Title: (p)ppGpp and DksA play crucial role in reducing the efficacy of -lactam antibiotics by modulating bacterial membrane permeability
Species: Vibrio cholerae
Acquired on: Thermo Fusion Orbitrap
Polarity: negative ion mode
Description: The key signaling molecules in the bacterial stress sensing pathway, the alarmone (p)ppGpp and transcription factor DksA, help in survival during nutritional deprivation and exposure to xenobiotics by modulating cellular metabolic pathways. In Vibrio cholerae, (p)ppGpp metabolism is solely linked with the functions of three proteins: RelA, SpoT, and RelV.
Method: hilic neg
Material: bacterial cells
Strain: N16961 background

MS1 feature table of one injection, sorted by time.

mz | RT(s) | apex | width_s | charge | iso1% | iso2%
141.1144 | 441 | 3.4e4 | 14 | - | - | -
348.9664 | 441 | 3.3e4 | 16 | - | - | -
632.9520 | 441 | 3.0e4 | 18 | - | - | -
721.9600 | 441 | 3.0e4 | 16 | - | - | -
579.9667 | 441 | 3.0e4 | 14 | - | - | -
550.9495 | 441 | 2.9e4 | 7 | - | - | -
484.9774 | 441 | 2.6e4 | 16 | - | - | -
802.9540 | 441 | 2.5e4 | 16 | - | - | -
598.9552 | 441 | 2.5e4 | 21 | - | - | -
546.9626 | 441 | 2.5e4 | 16 | - | - | -
266.9631 | 441 | 2.4e4 | 18 | - | - | -
790.0339 | 441 | 2.3e4 | 7 | - | - | -
729.9754 | 441 | 2.2e4 | 14 | - | - | -
402.9744 | 441 | 2.2e4 | 19 | - | - | -
666.9431 | 441 | 2.1e4 | 14 | - | - | -
856.9446 | 441 | 2.1e4 | 14 | - | - | -
171.0274 | 441 | 2.0e4 | 21 | - | - | -
538.9648 | 441 | 1.8e4 | 16 | - | - | -
316.9841 | 441 | 1.7e4 | 16 | - | - | -
763.4633 | 441 | 1.7e4 | 11 | 2 | 131 | -
527.9914 | 441 | 1.4e4 | 9 | - | - | -
662.4710 | 441 | 1.3e4 | 7 | - | - | -
480.9906 | 441 | 1.3e4 | 12 | - | - | -
140.9191 | 443 | 5.7e4 | 10 | - | - | -
127.9964 | 443 | 5.2e4 | 16 | - | - | -
553.9884 | 443 | 3.8e4 | 14 | 2 | 62 | -
784.9748 | 443 | 3.8e4 | 10 | - | - | -
803.9627 | 443 | 3.4e4 | 12 | - | - | -
831.0351 | 443 | 3.4e4 | 9 | - | - | -
628.4779 | 443 | 3.4e4 | 12 | - | - | -
120.0382 | 443 | 3.3e4 | 25 | - | - | -
878.9606 | 443 | 3.1e4 | 12 | - | - | -
553.0117 | 443 | 3.1e4 | 14 | - | - | -
907.9788 | 443 | 3.0e4 | 9 | - | - | -
685.9767 | 443 | 3.0e4 | 12 | - | - | -
960.9638 | 443 | 2.7e4 | 11 | - | - | -
676.9931 | 443 | 2.5e4 | 11 | - | - | -
679.0099 | 443 | 2.5e4 | 11 | - | - | -
954.0407 | 443 | 2.3e4 | 9 | - | - | -
512.9722 | 443 | 2.3e4 | 14 | - | - | -
182.0127 | 443 | 2.1e4 | 18 | - | - | -
681.9639 | 443 | 2.0e4 | 16 | - | - | -
845.4657 | 443 | 2.0e4 | 7 | - | - | -
528.9674 | 443 | 1.9e4 | 16 | - | - | -
512.9871 | 443 | 1.9e4 | 12 | - | - | -
140.9138 | 443 | 1.8e4 | 14 | - | - | -
610.9699 | 443 | 1.8e4 | 10 | - | - | -
743.9731 | 444 | 5.3e4 | 12 | - | - | -
635.9917 | 444 | 5.1e4 | 11 | - | - | -
687.0078 | 444 | 5.0e4 | 14 | - | - | -
914.9875 | 444 | 4.8e4 | 11 | - | - | -
141.1155 | 444 | 4.5e4 | 12 | - | - | -
304.9605 | 444 | 4.1e4 | 11 | - | - | -
809.5245 | 444 | 3.9e4 | 7 | - | - | -
912.9525 | 444 | 3.9e4 | 12 | - | - | -
796.9574 | 444 | 3.9e4 | 12 | - | - | -
891.5283 | 444 | 3.4e4 | 9 | - | - | -
628.9658 | 444 | 3.4e4 | 9 | - | - | -
223.0619 | 444 | 2.9e4 | 14 | - | - | -
650.4911 | 444 | 2.8e4 | 9 | - | - | -
913.0386 | 444 | 2.8e4 | 9 | - | - | -
387.1216 | 444 | 2.7e4 | 12 | - | - | -
386.9360 | 444 | 2.6e4 | 11 | - | - | -
920.5487 | 444 | 2.5e4 | 11 | - | - | -
140.0090 | 444 | 2.4e4 | 14 | - | - | -
82.0032 | 444 | 2.4e4 | 11 | - | - | -
126.9835 | 444 | 2.1e4 | 18 | - | - | -
610.9883 | 444 | 2.1e4 | 11 | - | - | -
697.9567 | 444 | 2.0e4 | 9 | - | - | -
594.9755 | 444 | 1.9e4 | 14 | - | - | -
127.0190 | 444 | 1.9e4 | 14 | - | - | -
966.9601 | 444 | 1.8e4 | 12 | - | - | -
504.9717 | 444 | 1.7e4 | 14 | - | - | -
113.9933 | 444 | 1.5e4 | 14 | - | - | -
305.0832 | 444 | 1.5e4 | 12 | - | - | -
802.0149 | 446 | 5.8e4 | 9 | - | - | -
854.9980 | 446 | 5.7e4 | 11 | - | - | -
533.9926 | 446 | 5.7e4 | 11 | - | - | -
761.0136 | 446 | 5.6e4 | 7 | - | - | -
843.0169 | 446 | 5.4e4 | 11 | - | - | -
620.9678 | 446 | 5.4e4 | 14 | - | - | -
577.0099 | 446 | 5.4e4 | 14 | - | - | -
792.4841 | 446 | 5.1e4 | 11 | - | - | -
720.0118 | 446 | 4.7e4 | 9 | - | - | -
567.9858 | 446 | 4.7e4 | 12 | - | - | -
825.9760 | 446 | 4.6e4 | 9 | - | - | -
937.0018 | 446 | 4.6e4 | 5 | - | - | -
884.0179 | 446 | 4.5e4 | 7 | - | - | -
903.5080 | 446 | 4.2e4 | 9 | - | - | -
897.5301 | 446 | 4.0e4 | 12 | - | - | -
866.9776 | 446 | 3.8e4 | 9 | - | - | -
872.0369 | 446 | 3.4e4 | 11 | - | - | -
776.0075 | 446 | 3.4e4 | 7 | - | - | -
773.4961 | 446 | 3.3e4 | 11 | - | - | -
895.9986 | 446 | 3.2e4 | 11 | - | - | -
303.6110 | 446 | 3.1e4 | 12 | - | - | -
885.9645 | 446 | 3.0e4 | 12 | - | - | -
385.0091 | 446 | 2.8e4 | 12 | - | - | -
830.9491 | 446 | 2.7e4 | 16 | - | - | -
942.9993 | 446 | 2.7e4 | 11 | - | - | -
528.9851 | 446 | 2.5e4 | 14 | - | - | -
691.2091 | 446 | 2.4e4 | 12 | - | - | -
703.4729 | 446 | 2.3e4 | 10 | - | - | -
223.9086 | 446 | 2.0e4 | 12 | - | - | -
797.5445 | 446 | 2.0e4 | 9 | - | - | -
874.4874 | 446 | 2.0e4 | 9 | - | - | -
595.4914 | 446 | 1.8e4 | 11 | - | - | -
430.9690 | 446 | 1.7e4 | 16 | - | - | -
846.9805 | 446 | 1.7e4 | 12 | - | - | -
594.9898 | 448 | 5.2e4 | 12 | - | - | -
616.4967 | 448 | 4.6e4 | 12 | - | - | -
787.9891 | 448 | 4.6e4 | 7 | - | - | -
705.9858 | 448 | 4.4e4 | 12 | - | - | -
716.9973 | 448 | 4.4e4 | 14 | 1 | 27 | -
828.9907 | 448 | 3.5e4 | 9 | - | - | -
647.9724 | 448 | 3.2e4 | 16 | - | - | -
799.9692 | 448 | 3.1e4 | 9 | - | - | -
740.9579 | 448 | 2.9e4 | 11 | - | - | -
869.9922 | 448 | 2.7e4 | 11 | - | - | -
225.1108 | 448 | 2.7e4 | 19 | - | - | -
141.0579 | 448 | 2.7e4 | 14 | - | - | -
798.9999 | 448 | 2.6e4 | 11 | - | - | -
141.0414 | 448 | 2.5e4 | 14 | - | - | -
843.5181 | 448 | 2.4e4 | 9 | - | - | -
884.9569 | 448 | 2.4e4 | 16 | - | - | -
758.9674 | 448 | 2.4e4 | 11 | - | - | -
977.0220 | 448 | 2.3e4 | 11 | - | - | -
414.0066 | 448 | 2.2e4 | 16 | - | - | -
942.9417 | 448 | 2.1e4 | 14 | - | - | -
398.9877 | 448 | 1.8e4 | 14 | - | - | -
692.9920 | 448 | 1.5e4 | 7 | - | - | -
140.9732 | 448 | 1.5e4 | 14 | - | - | -
739.9809 | 448 | 1.5e4 | 11 | - | - | -
904.9644 | 448 | 1.4e4 | 12 | - | - | -
322.9953 | 450 | 5.2e4 | 9 | - | - | -
346.9742 | 450 | 4.2e4 | 5 | - | - | -
142.9959 | 450 | 4.0e4 | 35 | - | - | -
606.9986 | 450 | 2.6e4 | 9 | - | - | -
314.9690 | 450 | 2.6e4 | 21 | - | - | -
658.9554 | 450 | 2.5e4 | 19 | - | - | -
630.9604 | 450 | 2.3e4 | 7 | - | - | -
368.9769 | 451 | 4.4e4 | 14 | - | - | -
84.9905 | 451 | 2.3e4 | 26 | - | - | -
232.9656 | 451 | 2.3e4 | 5 | - | - | -
548.9572 | 451 | 2.0e4 | 7 | - | - | -
468.9460 | 451 | 1.4e4 | 5 | - | - | -
264.9709 | 451 | 1.3e4 | 9 | - | - | -
344.9584 | 453 | 5.0e4 | 12 | - | - | -
204.9706 | 453 | 2.6e4 | 5 | - | - | -
384.9509 | 453 | 2.0e4 | 9 | - | - | -
466.9540 | 453 | 1.9e4 | 9 | - | - | -
238.9683 | 453 | 1.8e4 | 9 | - | - | -
304.9400 | 453 | 1.3e4 | 7 | - | - | -
614.9290 | 453 | 1.1e4 | 5 | - | - | -
248.9397 | 453 | 9.4e3 | 14 | - | - | -
330.9428 | 453 | 8.7e3 | 7 | - | - | -
132.9463 | 455 | 2.8e4 | 7 | - | - | -
524.9387 | 455 | 1.7e4 | 16 | - | - | -
302.9477 | 455 | 1.6e4 | 11 | - | - | -
222.9368 | 455 | 1.5e4 | 11 | - | - | -
118.9516 | 455 | 1.4e4 | 27 | - | - | -
458.9669 | 455 | 1.3e4 | 21 | - | - | -
484.9197 | 455 | 1.3e4 | 11 | - | - | -
566.9231 | 455 | 1.2e4 | 11 | - | - | -
482.9280 | 455 | 1.0e4 | 12 | - | - | -
564.9309 | 455 | 9.0e3 | 9 | - | - | -
646.9342 | 455 | 8.7e3 | 7 | - | - | -
606.8586 | 455 | 6.8e3 | 9 | - | - | -
524.9127 | 455 | 6.4e3 | 9 | - | - | -
662.9086 | 455 | 5.4e3 | 12 | - | - | -
460.9588 | 455 | 5.3e3 | 9 | - | - | -
242.9854 | 455 | 5.0e3 | 30 | - | - | -
220.9446 | 457 | 2.3e4 | 19 | - | - | -
442.9355 | 457 | 1.9e4 | 21 | - | - | -
336.9454 | 457 | 1.9e4 | 18 | - | - | -
320.9141 | 457 | 1.7e4 | 14 | - | - | -
88.0402 | 457 | 1.6e4 | 587 | - | - | -
402.9170 | 457 | 1.5e4 | 11 | - | - | -
78.9589 | 457 | 1.5e4 | 87 | - | - | -
500.8937 | 457 | 1.4e4 | 18 | - | - | -
74.9617 | 457 | 1.3e4 | 27 | - | - | -
400.9250 | 457 | 1.2e4 | 19 | - | - | -
582.8973 | 457 | 1.1e4 | 11 | - | - | -
418.9485 | 457 | 8.8e3 | 11 | - | - | -
664.9013 | 457 | 7.2e3 | 7 | - | - | -
442.9095 | 457 | 7.2e3 | 12 | - | - | -
278.9034 | 457 | 6.0e3 | 14 | - | - | -
225.1861 | 457 | 5.9e3 | 285 | - | - | -
502.8915 | 457 | 5.8e3 | 14 | - | - | -
466.8967 | 457 | 5.6e3 | 11 | - | - | -
360.9065 | 457 | 5.6e3 | 21 | - | - | -
123.0279 | 457 | 5.0e3 | 11 | - | - | -
564.8736 | 457 | 4.9e3 | 12 | - | - | -
125.0430 | 459 | 5.5e4 | 11 | - | - | -
294.9606 | 459 | 1.7e4 | 261 | - | - | -
318.9218 | 459 | 1.6e4 | 32 | - | - | -
254.9422 | 459 | 1.1e4 | 37 | - | - | -
384.8935 | 459 | 7.7e3 | 23 | - | - | -
146.9658 | 459 | 6.0e3 | 34 | - | - | -
646.8772 | 459 | 5.6e3 | 7 | - | - | -
218.0065 | 459 | 5.6e3 | 12 | - | - | -
322.9112 | 459 | 5.5e3 | 11 | - | - | -
354.9167 | 459 | 5.4e3 | 39 | - | - | -
458.8836 | 459 | 5.4e3 | 19 | - | - | -
434.2663 | 460 | 2.3e4 | 207 | - | - | -
374.2451 | 460 | 2.2e4 | 97 | - | - | -
418.8909 | 460 | 1.5e4 | 25 | - | - | -
540.9126 | 460 | 1.3e4 | 21 | - | - | -
622.9158 | 460 | 1.1e4 | 16 | - | - | -
434.9222 | 460 | 8.8e3 | 27 | - | - | -
376.8807 | 460 | 7.3e3 | 12 | - | - | -
380.9350 | 460 | 7.1e3 | 21 | - | - | -
680.8746 | 460 | 6.5e3 | 12 | - | - | -
312.9009 | 460 | 6.2e3 | 19 | - | - | -
580.9052 | 460 | 6.1e3 | 21 | - | - | -
420.8885 | 460 | 5.9e3 | 19 | - | - | -
600.8689 | 460 | 5.9e3 | 14 | - | - | -
338.9426 | 460 | 5.8e3 | 30 | - | - | -
638.8640 | 460 | 5.8e3 | 12 | - | - | -
720.8096 | 460 | 5.8e3 | 16 | - | - | -
482.8705 | 460 | 5.4e3 | 27 | - | - | -
104.9537 | 460 | 5.0e3 | 9 | - | - | -
459.2027 | 460 | 4.8e3 | 25 | - | - | -
417.3224 | 462 | 2.2e4 | 188 | - | - | -
238.9108 | 462 | 2.1e4 | 34 | - | - | -
146.0457 | 462 | 1.0e4 | 66 | - | - | -
516.8679 | 462 | 1.0e4 | 34 | - | - | -
298.9319 | 462 | 8.4e3 | 28 | - | - | -
478.9121 | 462 | 6.8e3 | 28 | - | - | -
159.9922 | 462 | 6.0e3 | 48 | - | - | -
514.8759 | 462 | 5.2e3 | 66 | - | - | -
476.8509 | 462 | 5.0e3 | 9 | - | - | -
134.8945 | 464 | 3.8e4 | 16 | - | - | -
360.9324 | 464 | 2.7e4 | 34 | - | - | -
376.9636 | 464 | 2.1e4 | 30 | - | - | -
416.8990 | 464 | 9.0e3 | 41 | - | - | -
154.9281 | 464 | 8.4e3 | 66 | - | - | -
574.8276 | 464 | 6.9e3 | 18 | - | - | -
556.8606 | 464 | 5.7e3 | 14 | - | - | -
654.7806 | 464 | 5.0e3 | 28 | - | - | -
616.8427 | 464 | 4.9e3 | 21 | - | - | -
171.0063 | 464 | 4.8e3 | 62 | - | - | -
236.9186 | 466 | 2.6e4 | 83 | - | - | -
94.9249 | 466 | 2.6e4 | 99 | - | - | -
154.0621 | 466 | 1.7e4 | 85 | - | - | -
352.9192 | 466 | 1.6e4 | 41 | - | - | -
338.8853 | 466 | 8.5e3 | 43 | - | - | -
474.8575 | 466 | 8.5e3 | 23 | - | - | -
294.8773 | 466 | 7.8e3 | 46 | - | - | -
598.8712 | 466 | 7.1e3 | 23 | - | - | -
302.8905 | 466 | 6.7e3 | 35 | - | - | -
387.2755 | 466 | 6.3e3 | 174 | - | - | -
518.8656 | 466 | 6.1e3 | 18 | - | - | -
356.8905 | 466 | 5.5e3 | 14 | - | - | -
400.8675 | 466 | 5.4e3 | 62 | - | - | -
492.8236 | 466 | 5.1e3 | 9 | - | - | -
336.8880 | 467 | 1.7e4 | 44 | - | - | -
434.8647 | 467 | 1.2e4 | 60 | - | - | -
191.0197 | 467 | 1.1e4 | 122 | - | - | -
450.8963 | 467 | 9.5e3 | 50 | - | - | -
474.9408 | 467 | 8.5e3 | 37 | - | - | -
614.8454 | 467 | 7.9e3 | 43 | - | - | -
396.9089 | 467 | 7.4e3 | 53 | - | - | -
556.8865 | 467 | 7.0e3 | 87 | - | - | -
240.9080 | 467 | 6.5e3 | 21 | - | - | -
163.0400 | 467 | 6.1e3 | 58 | - | - | -
498.8445 | 467 | 6.0e3 | 41 | - | - | -
264.9136 | 467 | 5.9e3 | 64 | - | - | -
638.8065 | 467 | 5.7e3 | 14 | - | - | -
213.1860 | 467 | 5.3e3 | 321 | - | - | -
580.8475 | 467 | 5.1e3 | 27 | - | - | -
134.0471 | 469 | 4.4e4 | 50 | - | - | -
498.9020 | 469 | 8.8e3 | 25 | - | - | -
392.8545 | 469 | 8.5e3 | 53 | - | - | -
470.8415 | 469 | 6.1e3 | 48 | - | - | -
590.8016 | 469 | 6.1e3 | 39 | - | - | -
494.8861 | 469 | 5.1e3 | 62 | - | - | -
454.8676 | 469 | 5.0e3 | 28 | - | - | -
135.0310 | 469 | 4.9e3 | 25 | - | - | -
172.0628 | 469 | 4.9e3 | 12 | - | - | -
278.9293 | 471 | 4.4e4 | 163 | - | - | -
328.8748 | 471 | 7.6e3 | 37 | - | - | -
436.8624 | 471 | 6.6e3 | 55 | - | - | -
280.9274 | 471 | 6.2e3 | 158 | - | - | -
338.9890 | 473 | 2.6e4 | 119 | - | - | -
334.8958 | 473 | 1.5e4 | 190 | - | - | -
118.9181 | 473 | 7.2e3 | 103 | - | - | -
220.8873 | 473 | 6.1e3 | 78 | - | - | -
606.7760 | 473 | 5.6e3 | 89 | - | - | -
211.1340 | 473 | 5.3e3 | 19 | - | - | -
474.8001 | 473 | 5.2e3 | 14 | - | - | -
92.9278 | 474 | 3.6e4 | 112 | - | - | -
259.0226 | 474 | 1.8e4 | 89 | - | - | -
458.9096 | 474 | 1.1e4 | 41 | - | - | -
212.8741 | 474 | 9.5e3 | 53 | - | - | -
143.9154 | 474 | 6.8e3 | 85 | - | - | -
508.7978 | 474 | 6.5e3 | 101 | - | - | -
274.8874 | 476 | 6.7e3 | 28 | - | - | -
608.7724 | 476 | 6.3e3 | 12 | - | - | -
314.8407 | 476 | 5.8e3 | 34 | - | - | -
272.9135 | 476 | 5.6e3 | 117 | - | - | -
548.7900 | 476 | 5.2e3 | 21 | - | - | -
466.7870 | 476 | 5.1e3 | 43 | - | - | -
428.8490 | 476 | 4.8e3 | 67 | - | - | -
98.9667 | 478 | 4.5e4 | 37 | - | - | -
474.2218 | 478 | 1.1e4 | 128 | - | - | -
132.8677 | 478 | 8.4e3 | 99 | - | - | -
312.8435 | 478 | 6.8e3 | 48 | - | - | -
279.2331 | 478 | 6.7e3 | 245 | - | - | -
654.8641 | 478 | 6.2e3 | 35 | - | - | -
412.8178 | 478 | 5.1e3 | 48 | - | - | -
144.0664 | 478 | 5.1e3 | 37 | - | - | -
162.9398 | 478 | 4.9e3 | 57 | - | - | -
376.9063 | 480 | 2.1e4 | 541 | - | - | -
314.9058 | 480 | 9.6e3 | 48 | - | - | -
418.3258 | 480 | 6.6e3 | 73 | - | - | -
410.8202 | 480 | 6.1e3 | 76 | - | - | -
330.8719 | 480 | 5.6e3 | 90 | - | - | -
492.8237 | 480 | 4.8e3 | 25 | - | - | -
130.0872 | 482 | 3.1e4 | 266 | - | - | -
115.0035 | 482 | 1.3e4 | 113 | - | - | -
205.1598 | 482 | 6.6e3 | 243 | - | - | -
214.8663 | 482 | 5.7e3 | 73 | - | - | -
556.8030 | 482 | 4.8e3 | 37 | - | - | -
532.8419 | 483 | 1.1e4 | 66 | - | - | -
412.8829 | 483 | 8.5e3 | 97 | - | - | -
290.8614 | 483 | 8.3e3 | 92 | - | - | -
490.8315 | 483 | 7.0e3 | 69 | - | - | -
378.9044 | 483 | 6.4e3 | 177 | - | - | -
157.0515 | 483 | 5.8e3 | 16 | - | - | -
312.9268 | 483 | 5.3e3 | 41 | - | - | -
134.8945 | 485 | 4.3e4 | 51 | - | - | -
426.8518 | 485 | 5.6e3 | 96 | - | - | -
194.9059 | 485 | 5.6e3 | 58 | - | - | -
382.8864 | 485 | 4.8e3 | 21 | - | - | -
390.2945 | 487 | 1.4e4 | 147 | - | - | -
71.0136 | 487 | 7.5e3 | 190 | - | - | -
534.8396 | 487 | 6.2e3 | 73 | - | - | -
229.0120 | 487 | 5.8e3 | 113 | - | - | -
276.9499 | 487 | 5.5e3 | 44 | - | - | -
154.9472 | 487 | 5.0e3 | 34 | - | - | -
254.8848 | 489 | 2.8e4 | 262 | - | - | -
123.0279 | 489 | 6.0e3 | 273 | - | - | -
121.0392 | 489 | 5.8e3 | 90 | - | - | -
110.8992 | 490 | 2.7e4 | 12 | - | - | -
269.2488 | 490 | 8.0e3 | 97 | - | - | -
435.2697 | 490 | 5.9e3 | 277 | - | - | -
85.0293 | 490 | 5.0e3 | 161 | - | - | -
588.8086 | 490 | 5.0e3 | 41 | - | - | -
230.8976 | 490 | 4.9e3 | 37 | - | - | -
108.9018 | 492 | 4.3e4 | 27 | - | - | -
116.0715 | 492 | 2.2e4 | 362 | - | - | -
256.8821 | 492 | 1.1e4 | 179 | - | - | -
241.2174 | 492 | 1.1e4 | 170 | - | - | -
318.8645 | 492 | 8.0e3 | 66 | - | - | -
232.8374 | 492 | 7.4e3 | 57 | - | - | -
134.0174 | 492 | 6.2e3 | 69 | - | - | -
214.9495 | 492 | 5.3e3 | 83 | - | - | -
270.9161 | 494 | 1.3e4 | 298 | - | - | -
246.8716 | 494 | 7.7e3 | 101 | - | - | -
630.8194 | 494 | 7.2e3 | 60 | - | - | -
135.8946 | 494 | 6.3e3 | 243 | - | - | -
416.8413 | 494 | 6.2e3 | 238 | - | - | -
230.8403 | 496 | 1.1e4 | 163 | - | - | -
180.8400 | 496 | 1.0e4 | 71 | - | - | -
388.8384 | 496 | 7.8e3 | 44 | - | - | -
172.8991 | 496 | 5.5e3 | 12 | - | - | -
232.9755 | 498 | 8.9e3 | 69 | - | - | -
87.0449 | 498 | 6.5e3 | 214 | - | - | -
572.7772 | 498 | 6.3e3 | 41 | - | - | -
510.7946 | 498 | 6.2e3 | 87 | - | - | -
178.8429 | 499 | 1.5e4 | 351 | - | - | -
378.8856 | 499 | 6.7e3 | 206 | - | - | -
608.7720 | 501 | 6.2e3 | 21 | - | - | -
157.9941 | 503 | 5.7e4 | 409 | - | - | -
194.9466 | 503 | 1.9e4 | 167 | - | - | -
514.8183 | 503 | 5.6e3 | 32 | - | - | -
144.0664 | 503 | 5.3e3 | 99 | - | - | -
101.0242 | 505 | 5.6e4 | 62 | - | - | -
108.9018 | 505 | 4.2e4 | 12 | - | - | -
310.8513 | 505 | 1.3e4 | 179 | - | - | -
248.8688 | 505 | 6.0e3 | 103 | - | - | -
622.7492 | 505 | 5.5e3 | 43 | - | - | -
384.7839 | 506 | 5.7e3 | 197 | - | - | -
136.9910 | 506 | 5.7e3 | 131 | - | - | -
151.0512 | 506 | 4.9e3 | 32 | - | - | -
176.8433 | 510 | 1.7e4 | 287 | - | - | -
426.7941 | 510 | 9.4e3 | 51 | - | - | -
96.9219 | 510 | 5.2e3 | 73 | - | - | -
670.8378 | 510 | 5.2e3 | 9 | - | - | -
246.0499 | 512 | 7.6e3 | 14 | - | - | -
230.0759 | 512 | 6.2e3 | 11 | - | - | -
215.0099 | 512 | 5.9e3 | 80 | - | - | -
221.0281 | 512 | 5.7e3 | 9 | - | - | -
130.9571 | 512 | 5.0e3 | 99 | - | - | -
221.0668 | 512 | 5.0e3 | 55 | - | - | -
172.1059 | 512 | 5.0e3 | 51 | - | - | -
243.0754 | 513 | 3.0e4 | 12 | - | - | -
227.1014 | 513 | 1.7e4 | 14 | - | - | -
219.0308 | 513 | 1.5e4 | 14 | - | - | -
